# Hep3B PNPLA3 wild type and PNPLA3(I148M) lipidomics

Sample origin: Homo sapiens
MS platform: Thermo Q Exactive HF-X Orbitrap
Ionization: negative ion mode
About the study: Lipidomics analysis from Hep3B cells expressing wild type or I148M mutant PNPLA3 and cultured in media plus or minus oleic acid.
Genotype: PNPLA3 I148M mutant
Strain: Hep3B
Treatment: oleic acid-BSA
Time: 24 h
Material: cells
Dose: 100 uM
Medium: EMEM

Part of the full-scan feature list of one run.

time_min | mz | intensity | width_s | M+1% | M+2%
10.83 | 325.184 | 2.5e5 | 8 | 19 | -
10.83 | 691.512 | 2.3e5 | 15 | 38 | -
10.83 | 761.531 | 2.2e5 | 6 | - | -
10.83 | 517.263 | 2.0e5 | 5 | 35 | -
10.83 | 501.268 | 1.9e5 | 5 | 37 | -
10.83 | 439.416 | 1.7e5 | 36 | 37 | -
10.83 | 797.533 | 1.6e5 | 6 | 69 | -
10.83 | 553.338 | 1.5e5 | 7 | - | -
10.83 | 242.943 | 1.5e5 | 10 | - | -
10.83 | 748.612 | 1.4e5 | 8 | - | -
10.83 | 850.630 | 1.4e5 | 11 | - | -
10.83 | 699.616 | 1.3e5 | 11 | - | -
10.83 | 226.966 | 1.2e5 | 5 | - | -
10.83 | 504.354 | 1.2e5 | 8 | - | -
10.83 | 285.909 | 1.1e5 | 7 | - | -
10.83 | 579.313 | 1.0e5 | 5 | - | -
10.83 | 481.463 | 1.0e5 | 11 | - | -
10.83 | 230.956 | 9.9e4 | 6 | - | -
10.83 | 660.469 | 9.7e4 | 14 | - | -
10.83 | 545.347 | 8.3e4 | 6 | - | -
10.83 | 316.948 | 8.1e4 | 5 | - | -
10.83 | 834.491 | 8.0e4 | 6 | - | -
10.83 | 743.632 | 7.1e4 | 7 | - | -
10.83 | 299.259 | 6.6e4 | 7 | - | -
10.83 | 389.189 | 6.4e4 | 5 | - | -
10.83 | 233.930 | 5.8e4 | 11 | - | -
10.84 | 562.229 | 3.0e5 | 7 | - | -
10.84 | 485.273 | 2.9e5 | 5 | 40 | -
10.84 | 1456.059 | 2.0e5 | 7 | 105 | -
10.84 | 1488.165 | 1.2e5 | 4 | 65 | -
10.84 | 474.286 | 1.2e5 | 15 | - | -
10.84 | 530.353 | 1.2e5 | 4 | - | -
10.84 | 315.254 | 1.1e5 | 11 | - | -
10.84 | 232.986 | 1.1e5 | 7 | - | -
10.84 | 456.414 | 1.1e5 | 7 | - | -
10.84 | 761.606 | 9.8e4 | 8 | - | -
10.84 | 773.642 | 8.5e4 | 8 | - | -
10.84 | 411.348 | 8.5e4 | 7 | - | -
10.84 | 519.348 | 7.4e4 | 7 | - | -
10.84 | 478.355 | 6.3e4 | 8 | - | -
